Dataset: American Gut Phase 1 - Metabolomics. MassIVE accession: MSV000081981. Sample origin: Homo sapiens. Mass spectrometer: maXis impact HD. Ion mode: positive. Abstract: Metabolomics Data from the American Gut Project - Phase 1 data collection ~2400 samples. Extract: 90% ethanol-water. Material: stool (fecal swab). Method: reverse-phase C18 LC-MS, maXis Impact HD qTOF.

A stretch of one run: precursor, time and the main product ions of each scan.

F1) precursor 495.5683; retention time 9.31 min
(85.1020 m/z, 6), (87.0458 m/z, 6), (98.9842 m/z, 100), (100.9890 m/z, 4), (116.9953 m/z, 14),
(175.0576 m/z, 4), (194.9838 m/z, 4), (267.1768 m/z, 18), (407.2142 m/z, 4), (435.3647 m/z, 17),
(436.3793 m/z, 4), (457.3402 m/z, 9), (493.8327 m/z, 5), (495.5699 m/z, 46)

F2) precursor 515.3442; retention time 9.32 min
(84.0426 m/z, 51), (98.9832 m/z, 100), (100.9927 m/z, 12), (116.9958 m/z, 35), (123.0465 m/z, 12),
(176.9597 m/z, 14), (267.1740 m/z, 36), (345.1412 m/z, 11), (348.1918 m/z, 17), (424.2871 m/z, 13),
(435.3580 m/z, 51), (469.3119 m/z, 13), (513.3384 m/z, 11), (513.4988 m/z, 15)

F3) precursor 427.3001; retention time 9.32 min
(135.0830 m/z, 7), (163.0228 m/z, 7), (165.0926 m/z, 25), (167.0568 m/z, 6), (177.1097 m/z, 8),
(211.1159 m/z, 6), (247.1775 m/z, 6), (285.2163 m/z, 8), (287.2355 m/z, 6), (366.8133 m/z, 11),
(386.9609 m/z, 6), (425.3786 m/z, 6), (425.4133 m/z, 9), (427.3031 m/z, 100)

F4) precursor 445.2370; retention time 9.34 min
(140.0422 m/z, 9), (161.1419 m/z, 9), (177.1661 m/z, 7), (178.0928 m/z, 7), (183.0671 m/z, 10),
(226.9905 m/z, 8), (249.1804 m/z, 9), (286.1529 m/z, 11), (307.2791 m/z, 8), (307.3005 m/z, 8),
(399.2348 m/z, 30), (399.4473 m/z, 8), (443.2979 m/z, 29), (443.3372 m/z, 100)

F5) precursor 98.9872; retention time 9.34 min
(80.9699 m/z, 3), (98.9836 m/z, 100)

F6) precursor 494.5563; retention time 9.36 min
(98.9845 m/z, 100), (116.9874 m/z, 4), (184.2146 m/z, 4), (203.1304 m/z, 4), (212.2026 m/z, 4),
(237.0519 m/z, 4), (267.1745 m/z, 42), (269.2969 m/z, 5), (301.1624 m/z, 6), (365.1807 m/z, 4),
(435.3604 m/z, 42), (436.3707 m/z, 14), (478.4902 m/z, 4), (492.5557 m/z, 9)

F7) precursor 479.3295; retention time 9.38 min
(85.1015 m/z, 2), (87.0451 m/z, 2), (98.9833 m/z, 100), (116.9956 m/z, 9), (267.1702 m/z, 10),
(435.3607 m/z, 9), (436.3676 m/z, 3), (437.3722 m/z, 3), (477.2962 m/z, 3), (479.3249 m/z, 11)

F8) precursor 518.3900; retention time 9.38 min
(84.0442 m/z, 100), (98.9830 m/z, 34), (116.9954 m/z, 14), (117.0969 m/z, 9), (190.9038 m/z, 10),
(262.2479 m/z, 8), (458.4823 m/z, 8), (480.3327 m/z, 8), (515.3220 m/z, 38), (515.3549 m/z, 70),
(515.4146 m/z, 10), (516.3102 m/z, 10), (516.3528 m/z, 43), (516.4874 m/z, 8)

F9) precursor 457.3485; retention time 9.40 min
(93.0323 m/z, 76), (98.9842 m/z, 76), (118.9961 m/z, 83), (121.0127 m/z, 52), (171.0246 m/z, 52),
(208.9155 m/z, 100), (229.0416 m/z, 60), (289.1425 m/z, 57), (307.1556 m/z, 43), (362.3413 m/z, 45),
(411.2657 m/z, 67)

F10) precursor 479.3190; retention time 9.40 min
(87.0451 m/z, 5), (98.9843 m/z, 100), (99.9889 m/z, 2), (116.9956 m/z, 14), (117.0912 m/z, 2),
(267.1715 m/z, 16), (269.1829 m/z, 2), (311.1463 m/z, 4), (361.2364 m/z, 2), (435.3613 m/z, 16),
(436.3613 m/z, 6)

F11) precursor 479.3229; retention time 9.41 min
(98.9842 m/z, 100), (100.9876 m/z, 2), (116.9952 m/z, 13), (222.0799 m/z, 2), (267.1737 m/z, 9),
(268.1750 m/z, 3), (283.1750 m/z, 2), (311.1326 m/z, 5), (311.8979 m/z, 2), (435.3597 m/z, 11),
(436.3647 m/z, 5), (479.3205 m/z, 8)

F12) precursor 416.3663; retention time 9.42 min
(117.0909 m/z, 3), (118.0981 m/z, 2), (119.0834 m/z, 6), (122.0696 m/z, 2), (123.0813 m/z, 2),
(125.1279 m/z, 2), (150.0660 m/z, 7), (151.0753 m/z, 45), (152.0855 m/z, 6), (175.1314 m/z, 2),
(177.0945 m/z, 6), (191.1083 m/z, 19), (205.1213 m/z, 2), (416.3667 m/z, 100)

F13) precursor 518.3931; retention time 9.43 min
(84.0448 m/z, 98), (98.9849 m/z, 100), (146.9092 m/z, 6), (162.9159 m/z, 10), (190.9000 m/z, 7),
(267.1677 m/z, 19), (299.0795 m/z, 6), (435.3567 m/z, 21), (436.3568 m/z, 9), (479.3332 m/z, 11),
(501.4963 m/z, 6), (515.3151 m/z, 16), (515.3578 m/z, 56), (516.3616 m/z, 33)

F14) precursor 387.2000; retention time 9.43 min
(109.0679 m/z, 5), (143.0537 m/z, 9), (149.1275 m/z, 5), (210.1907 m/z, 7), (211.0775 m/z, 7),
(283.1541 m/z, 13), (304.3058 m/z, 6), (341.1856 m/z, 11), (342.1955 m/z, 5), (366.9043 m/z, 8),
(385.2591 m/z, 33), (385.2955 m/z, 16), (385.3567 m/z, 26), (387.2007 m/z, 100)

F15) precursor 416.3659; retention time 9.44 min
(119.0858 m/z, 5), (122.0715 m/z, 4), (123.0799 m/z, 3), (138.0742 m/z, 3), (150.0675 m/z, 23),
(151.0749 m/z, 64), (152.0782 m/z, 11), (177.0913 m/z, 4), (178.0943 m/z, 3), (191.1075 m/z, 20),
(373.3180 m/z, 3), (397.3369 m/z, 3), (413.1638 m/z, 3), (416.3660 m/z, 100)

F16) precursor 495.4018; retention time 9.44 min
(98.9840 m/z, 100), (116.9925 m/z, 9), (135.0803 m/z, 3), (191.1835 m/z, 3), (267.1724 m/z, 20),
(268.1718 m/z, 4), (435.3667 m/z, 23), (436.3599 m/z, 6), (451.3649 m/z, 3), (453.3307 m/z, 4),
(457.3456 m/z, 10), (492.5544 m/z, 4), (493.2356 m/z, 4), (493.5374 m/z, 3)

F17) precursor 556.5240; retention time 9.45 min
(87.0442 m/z, 8), (123.1149 m/z, 6), (124.0867 m/z, 49), (252.2629 m/z, 6), (254.2780 m/z, 9),
(266.2846 m/z, 11), (284.2935 m/z, 19), (302.3070 m/z, 6), (538.5164 m/z, 37), (539.5399 m/z, 12),
(540.5222 m/z, 5), (553.3378 m/z, 12), (554.4300 m/z, 10), (556.5320 m/z, 100)

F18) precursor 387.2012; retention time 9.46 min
(109.0662 m/z, 4), (117.9791 m/z, 4), (145.0997 m/z, 5), (149.1357 m/z, 11), (165.9667 m/z, 4),
(209.1887 m/z, 4), (299.0720 m/z, 5), (341.1405 m/z, 5), (341.1968 m/z, 25), (385.2673 m/z, 38),
(387.1997 m/z, 100)

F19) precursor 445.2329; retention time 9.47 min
(95.0487 m/z, 27), (98.9811 m/z, 24), (107.9620 m/z, 28), (145.1042 m/z, 20), (179.1828 m/z, 29),
(205.1846 m/z, 22), (239.1457 m/z, 20), (307.2965 m/z, 22), (354.7924 m/z, 33), (359.0336 m/z, 26),
(399.2368 m/z, 82), (443.2963 m/z, 100), (443.3350 m/z, 85), (443.4089 m/z, 20)

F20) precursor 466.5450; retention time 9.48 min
(98.9841 m/z, 100), (195.1022 m/z, 42), (224.0616 m/z, 54), (225.0540 m/z, 43), (239.1463 m/z, 93),
(242.9581 m/z, 34), (267.1472 m/z, 39), (271.2400 m/z, 36), (275.8817 m/z, 29), (310.2604 m/z, 42),
(312.1295 m/z, 37), (464.2999 m/z, 49), (464.5154 m/z, 33), (464.8496 m/z, 39)

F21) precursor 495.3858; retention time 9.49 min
(98.9838 m/z, 100), (99.0797 m/z, 9), (116.9952 m/z, 19), (175.1467 m/z, 6), (241.2403 m/z, 6),
(267.1708 m/z, 30), (285.1848 m/z, 7), (435.3633 m/z, 54), (436.3767 m/z, 5), (457.3369 m/z, 18),
(465.1765 m/z, 4), (493.2260 m/z, 6), (493.4293 m/z, 8), (493.5456 m/z, 12)

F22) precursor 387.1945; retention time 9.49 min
(123.1154 m/z, 22), (125.8978 m/z, 25), (153.1342 m/z, 46), (166.0990 m/z, 24), (225.0422 m/z, 31),
(262.1799 m/z, 24), (339.1006 m/z, 17), (339.3507 m/z, 55), (341.1902 m/z, 69), (342.1953 m/z, 20),
(385.2758 m/z, 100), (385.3368 m/z, 26)

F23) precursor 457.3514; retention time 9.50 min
(97.1006 m/z, 36), (120.9654 m/z, 43), (137.0064 m/z, 34), (163.0539 m/z, 43), (173.0122 m/z, 41),
(208.9139 m/z, 41), (243.1017 m/z, 39), (284.8344 m/z, 37), (412.2971 m/z, 63), (454.3360 m/z, 33),
(454.5305 m/z, 29), (455.2112 m/z, 47), (455.2849 m/z, 33), (455.3383 m/z, 100)

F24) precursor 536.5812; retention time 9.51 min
(101.0696 m/z, 34), (178.9580 m/z, 11), (198.9106 m/z, 88), (282.2782 m/z, 99), (283.2811 m/z, 17),
(284.2982 m/z, 16), (327.2016 m/z, 14), (355.0667 m/z, 22), (475.2913 m/z, 12), (479.3227 m/z, 24),
(480.3227 m/z, 13), (499.2915 m/z, 10), (534.5532 m/z, 12), (536.5804 m/z, 100)

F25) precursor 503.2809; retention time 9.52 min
(195.1378 m/z, 6), (268.3072 m/z, 5), (311.1809 m/z, 5), (335.0906 m/z, 4), (341.2032 m/z, 4),
(399.2317 m/z, 9), (445.3232 m/z, 5), (457.2848 m/z, 11), (459.3364 m/z, 5), (478.3055 m/z, 4),
(500.3735 m/z, 6), (501.3377 m/z, 14), (501.3780 m/z, 6), (503.2865 m/z, 100)

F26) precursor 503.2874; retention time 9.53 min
(165.0897 m/z, 4), (219.1271 m/z, 3), (311.3014 m/z, 3), (389.1858 m/z, 3), (417.3335 m/z, 4),
(454.6627 m/z, 3), (457.2721 m/z, 11), (458.2893 m/z, 5), (459.3433 m/z, 6), (460.8499 m/z, 3),
(500.4933 m/z, 7), (501.3341 m/z, 8), (501.3832 m/z, 8), (503.2819 m/z, 100)

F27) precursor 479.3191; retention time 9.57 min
(98.9841 m/z, 100), (116.9951 m/z, 11), (137.1326 m/z, 3), (149.1303 m/z, 2), (256.2650 m/z, 7),
(267.1727 m/z, 15), (268.1812 m/z, 5), (285.1763 m/z, 2), (435.3610 m/z, 17), (436.3508 m/z, 3),
(441.1871 m/z, 3), (460.8182 m/z, 3), (479.3238 m/z, 32)

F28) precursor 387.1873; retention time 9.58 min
(80.9476 m/z, 35), (133.0820 m/z, 29), (147.1196 m/z, 34), (177.1706 m/z, 33), (184.8851 m/z, 37),
(208.1999 m/z, 29), (233.1599 m/z, 34), (283.1532 m/z, 39), (295.1870 m/z, 34), (316.8247 m/z, 30),
(341.1999 m/z, 57), (384.2695 m/z, 32), (385.2478 m/z, 80), (385.3438 m/z, 100)

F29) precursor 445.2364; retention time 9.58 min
(107.9638 m/z, 4), (167.0563 m/z, 6), (188.1036 m/z, 4), (253.0844 m/z, 5), (346.7927 m/z, 4),
(359.0271 m/z, 5), (399.2400 m/z, 11), (400.3025 m/z, 4), (427.3616 m/z, 5), (429.2999 m/z, 4),
(443.1059 m/z, 4), (443.2999 m/z, 24), (443.3370 m/z, 39), (445.2402 m/z, 100)

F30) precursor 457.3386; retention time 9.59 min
(120.9705 m/z, 4), (171.0166 m/z, 5), (190.8982 m/z, 4), (217.1794 m/z, 4), (248.9730 m/z, 4),
(320.0709 m/z, 4), (341.1967 m/z, 3), (414.4143 m/z, 4), (419.1581 m/z, 5), (441.3159 m/z, 4),
(454.5172 m/z, 3), (455.3349 m/z, 9), (455.7410 m/z, 4), (457.3382 m/z, 100)

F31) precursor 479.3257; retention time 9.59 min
(85.0980 m/z, 3), (98.9837 m/z, 100), (115.0763 m/z, 3), (124.9369 m/z, 4), (222.0799 m/z, 3),
(239.1497 m/z, 3), (267.1693 m/z, 13), (268.1794 m/z, 3), (311.1299 m/z, 3), (311.1585 m/z, 3),
(435.3637 m/z, 15), (436.3654 m/z, 12), (452.2080 m/z, 3), (479.3264 m/z, 39)

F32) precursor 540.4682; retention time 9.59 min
(87.0430 m/z, 15), (147.1177 m/z, 18), (256.2234 m/z, 11), (281.2995 m/z, 27), (282.2483 m/z, 12),
(282.2830 m/z, 100), (283.2788 m/z, 11), (299.3082 m/z, 25), (403.3480 m/z, 13), (537.1981 m/z, 11),
(537.5453 m/z, 21), (537.5816 m/z, 47), (538.5382 m/z, 17), (538.5781 m/z, 17)

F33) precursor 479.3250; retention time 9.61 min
(98.9840 m/z, 100), (116.9948 m/z, 13), (175.1358 m/z, 2), (267.1774 m/z, 12), (268.1816 m/z, 5),
(301.8143 m/z, 3), (312.1494 m/z, 3), (422.2425 m/z, 2), (435.3619 m/z, 17), (436.3615 m/z, 7),
(479.3234 m/z, 44)

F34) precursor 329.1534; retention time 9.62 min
(77.0015 m/z, 7), (146.9970 m/z, 11), (174.9911 m/z, 6), (275.2084 m/z, 7), (282.2798 m/z, 10),
(283.1532 m/z, 11), (286.2672 m/z, 11), (327.2110 m/z, 6), (327.2608 m/z, 7), (329.1579 m/z, 100)

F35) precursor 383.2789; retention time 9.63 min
(113.1223 m/z, 7), (135.1135 m/z, 9), (148.1212 m/z, 6), (163.1484 m/z, 10), (175.1339 m/z, 8),
(216.1395 m/z, 7), (251.1215 m/z, 5), (321.3001 m/z, 10), (338.3449 m/z, 21), (355.1174 m/z, 8),
(381.1737 m/z, 7), (381.2218 m/z, 7), (381.2983 m/z, 6), (383.2780 m/z, 100)

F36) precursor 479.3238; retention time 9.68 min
(89.0587 m/z, 2), (98.9834 m/z, 100), (116.9951 m/z, 15), (124.9397 m/z, 5), (251.1821 m/z, 2),
(267.1712 m/z, 17), (311.1353 m/z, 4), (323.2693 m/z, 2), (432.3528 m/z, 3), (435.3629 m/z, 19),
(436.3480 m/z, 4), (439.3185 m/z, 3), (444.8571 m/z, 3), (479.3236 m/z, 75)

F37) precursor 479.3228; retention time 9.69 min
(98.9637 m/z, 3), (98.9843 m/z, 100), (99.0592 m/z, 3), (115.0745 m/z, 3), (116.9931 m/z, 14),
(124.9404 m/z, 3), (128.0679 m/z, 3), (267.1705 m/z, 22), (268.1793 m/z, 3), (311.1388 m/z, 9),
(435.3528 m/z, 12), (436.3628 m/z, 4), (437.3746 m/z, 4), (479.3259 m/z, 91)

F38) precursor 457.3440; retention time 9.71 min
(95.0899 m/z, 5), (98.9872 m/z, 3), (99.0569 m/z, 2), (149.0420 m/z, 2), (187.0352 m/z, 2),
(239.1080 m/z, 2), (397.9398 m/z, 2), (401.2600 m/z, 3), (412.2411 m/z, 2), (418.9913 m/z, 2),
(455.3243 m/z, 2), (455.3565 m/z, 2), (457.3423 m/z, 100)

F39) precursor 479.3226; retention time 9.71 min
(89.0509 m/z, 3), (98.9841 m/z, 100), (100.9918 m/z, 5), (116.9926 m/z, 3), (124.9382 m/z, 12),
(135.1180 m/z, 3), (171.2236 m/z, 3), (183.1198 m/z, 3), (267.1701 m/z, 17), (285.1764 m/z, 3),
(311.1289 m/z, 7), (435.3623 m/z, 20), (436.3627 m/z, 10), (479.3225 m/z, 69)

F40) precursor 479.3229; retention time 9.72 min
(85.0623 m/z, 3), (85.1012 m/z, 3), (98.9833 m/z, 100), (116.9953 m/z, 4), (124.9369 m/z, 5),
(238.2626 m/z, 3), (267.1782 m/z, 11), (311.1359 m/z, 8), (311.2916 m/z, 3), (435.2971 m/z, 4),
(435.3557 m/z, 9), (436.3633 m/z, 7), (436.4018 m/z, 4), (479.3249 m/z, 65)

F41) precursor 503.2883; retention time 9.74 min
(88.0447 m/z, 4), (133.0620 m/z, 5), (202.1743 m/z, 6), (378.2692 m/z, 5), (399.2331 m/z, 6),
(457.0281 m/z, 5), (457.2762 m/z, 4), (457.3036 m/z, 7), (501.1896 m/z, 5), (501.2859 m/z, 12),
(501.3377 m/z, 21), (501.3677 m/z, 14), (501.4447 m/z, 5), (503.2826 m/z, 100)

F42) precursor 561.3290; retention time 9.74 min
(98.9868 m/z, 6), (124.0864 m/z, 18), (129.0985 m/z, 5), (148.0745 m/z, 5), (282.2843 m/z, 18),
(287.9075 m/z, 7), (310.3049 m/z, 7), (515.3130 m/z, 6), (516.3292 m/z, 8), (559.3254 m/z, 7),
(559.3846 m/z, 73), (559.5136 m/z, 11), (559.5430 m/z, 9), (561.3246 m/z, 100)

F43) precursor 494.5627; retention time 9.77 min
(98.9559 m/z, 3), (98.9837 m/z, 36), (116.9960 m/z, 5), (158.9711 m/z, 3), (226.8972 m/z, 3),
(264.8335 m/z, 3), (267.1759 m/z, 16), (418.0457 m/z, 4), (424.2385 m/z, 3), (435.3549 m/z, 11),
(436.3698 m/z, 4), (489.8125 m/z, 4), (492.5345 m/z, 4), (494.5677 m/z, 100)

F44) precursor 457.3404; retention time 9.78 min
(84.0437 m/z, 2), (85.0285 m/z, 2), (100.9907 m/z, 2), (117.0933 m/z, 2), (190.9024 m/z, 3),
(191.8991 m/z, 2), (222.9483 m/z, 2), (254.2533 m/z, 4), (281.1292 m/z, 3), (287.1283 m/z, 3),
(395.3856 m/z, 2), (411.2729 m/z, 3), (455.4411 m/z, 3), (457.3415 m/z, 100)

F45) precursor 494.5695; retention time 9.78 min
(98.9844 m/z, 34), (116.9944 m/z, 3), (153.0022 m/z, 2), (187.0368 m/z, 2), (190.9678 m/z, 3),
(198.1314 m/z, 2), (267.1761 m/z, 5), (280.0976 m/z, 2), (316.1948 m/z, 2), (354.2808 m/z, 2),
(435.3640 m/z, 10), (457.3364 m/z, 3), (492.5420 m/z, 3), (494.5684 m/z, 100)

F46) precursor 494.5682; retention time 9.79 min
(98.9840 m/z, 28), (116.9936 m/z, 5), (242.2740 m/z, 2), (244.2879 m/z, 3), (267.1723 m/z, 5),
(283.1828 m/z, 5), (289.1552 m/z, 2), (381.1613 m/z, 3), (392.8876 m/z, 2), (435.3550 m/z, 5),
(457.3364 m/z, 4), (468.9817 m/z, 3), (492.3532 m/z, 3), (494.5658 m/z, 100)

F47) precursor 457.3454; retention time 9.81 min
(156.0993 m/z, 6), (190.9009 m/z, 4), (290.1615 m/z, 9), (291.1150 m/z, 5), (317.1141 m/z, 4),
(382.1296 m/z, 4), (399.3064 m/z, 4), (415.2120 m/z, 3), (446.8094 m/z, 5), (452.8763 m/z, 3),
(455.2761 m/z, 8), (455.3950 m/z, 6), (457.3434 m/z, 100)

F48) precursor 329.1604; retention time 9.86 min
(90.9743 m/z, 27), (95.0900 m/z, 59), (124.0805 m/z, 30), (146.1076 m/z, 55), (193.0849 m/z, 26),
(214.0135 m/z, 47), (222.1362 m/z, 43), (265.1949 m/z, 43), (271.1266 m/z, 76), (283.1487 m/z, 100),
(284.8148 m/z, 32), (312.3329 m/z, 49), (327.2174 m/z, 27), (327.3985 m/z, 46)

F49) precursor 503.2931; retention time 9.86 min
(95.0847 m/z, 54), (98.9822 m/z, 46), (311.2793 m/z, 38), (331.1518 m/z, 40), (341.1931 m/z, 42),
(343.1704 m/z, 58), (357.2535 m/z, 44), (438.2010 m/z, 68), (457.2869 m/z, 52), (458.2922 m/z, 100),
(498.7722 m/z, 42), (500.9625 m/z, 50), (501.2976 m/z, 42), (501.3478 m/z, 68)

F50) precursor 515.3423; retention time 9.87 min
(84.0422 m/z, 100), (85.0489 m/z, 42), (181.9518 m/z, 54), (207.0940 m/z, 51), (217.0972 m/z, 40),
(227.1406 m/z, 48), (267.1722 m/z, 76), (411.2678 m/z, 64), (455.2677 m/z, 51), (457.3577 m/z, 57),
(507.8236 m/z, 40), (513.3919 m/z, 40), (513.4711 m/z, 57), (513.5087 m/z, 48)

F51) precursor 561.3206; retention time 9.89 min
(124.0381 m/z, 3), (124.0883 m/z, 30), (129.0396 m/z, 4), (163.1517 m/z, 3), (282.2806 m/z, 12),
(379.2343 m/z, 3), (457.2722 m/z, 4), (469.3000 m/z, 3), (505.3375 m/z, 3), (515.3119 m/z, 7),
(516.2679 m/z, 3), (559.3813 m/z, 100), (559.5095 m/z, 17), (561.3286 m/z, 80)

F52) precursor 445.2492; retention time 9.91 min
(76.9248 m/z, 15), (90.9735 m/z, 12), (106.9517 m/z, 16), (167.0624 m/z, 12), (184.8832 m/z, 13),
(187.0373 m/z, 16), (225.0786 m/z, 19), (271.1526 m/z, 22), (295.1782 m/z, 12), (399.2391 m/z, 36),
(425.3202 m/z, 15), (430.0862 m/z, 16), (443.2993 m/z, 81), (443.3336 m/z, 100)

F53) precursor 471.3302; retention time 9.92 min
(97.1011 m/z, 4), (133.0853 m/z, 4), (171.0683 m/z, 2), (424.7944 m/z, 3), (425.2944 m/z, 3),
(427.2800 m/z, 3), (455.1003 m/z, 4), (468.3091 m/z, 3), (468.5264 m/z, 6), (469.2469 m/z, 2),
(469.3139 m/z, 3), (469.5490 m/z, 3), (471.3304 m/z, 100)

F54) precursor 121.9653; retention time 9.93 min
(121.9652 m/z, 100), (122.0976 m/z, 41)

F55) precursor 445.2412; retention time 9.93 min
(137.0636 m/z, 3), (169.0415 m/z, 4), (216.9218 m/z, 3), (321.2080 m/z, 3), (321.2444 m/z, 4),
(391.2786 m/z, 3), (399.2337 m/z, 20), (400.2378 m/z, 7), (443.2924 m/z, 9), (443.3316 m/z, 20),
(445.2406 m/z, 100)

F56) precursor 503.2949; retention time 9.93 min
(97.0990 m/z, 20), (139.0804 m/z, 27), (162.9053 m/z, 18), (187.0226 m/z, 22), (205.0012 m/z, 20),
(234.1015 m/z, 27), (303.1779 m/z, 18), (335.0875 m/z, 24), (339.0966 m/z, 23), (457.2823 m/z, 67),
(474.2589 m/z, 22), (477.3978 m/z, 18), (500.2182 m/z, 24), (501.3520 m/z, 100)

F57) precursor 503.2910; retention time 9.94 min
(162.9945 m/z, 25), (175.0146 m/z, 21), (193.1506 m/z, 19), (205.1969 m/z, 21), (218.1997 m/z, 17),
(291.8341 m/z, 16), (305.2557 m/z, 24), (310.1406 m/z, 19), (399.2387 m/z, 19), (433.2781 m/z, 28),
(457.2765 m/z, 100), (496.3700 m/z, 17), (501.3288 m/z, 52), (501.3752 m/z, 71)

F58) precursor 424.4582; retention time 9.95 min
(87.0450 m/z, 6), (133.0826 m/z, 8), (195.1201 m/z, 7), (196.1258 m/z, 6), (200.2054 m/z, 6),
(256.2679 m/z, 10), (290.7686 m/z, 8), (377.3285 m/z, 13), (378.3380 m/z, 6), (382.1555 m/z, 7),
(389.2985 m/z, 6), (405.3091 m/z, 6), (422.3533 m/z, 8), (424.4530 m/z, 100)

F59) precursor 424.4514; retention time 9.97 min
(87.0416 m/z, 4), (89.0585 m/z, 4), (90.9739 m/z, 4), (139.1488 m/z, 4), (178.1272 m/z, 4),
(189.0449 m/z, 5), (195.1167 m/z, 5), (200.2007 m/z, 6), (205.1056 m/z, 8), (206.1046 m/z, 5),
(223.1208 m/z, 5), (356.9828 m/z, 8), (422.2839 m/z, 5), (424.4541 m/z, 100)

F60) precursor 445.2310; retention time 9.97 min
(107.9662 m/z, 42), (140.0464 m/z, 23), (187.1026 m/z, 25), (215.1413 m/z, 24), (257.1376 m/z, 33),
(277.9124 m/z, 17), (280.0374 m/z, 14), (311.3015 m/z, 20), (341.1982 m/z, 17), (373.2098 m/z, 14),
(399.2303 m/z, 100), (400.2346 m/z, 14), (443.0535 m/z, 15), (443.2958 m/z, 82)
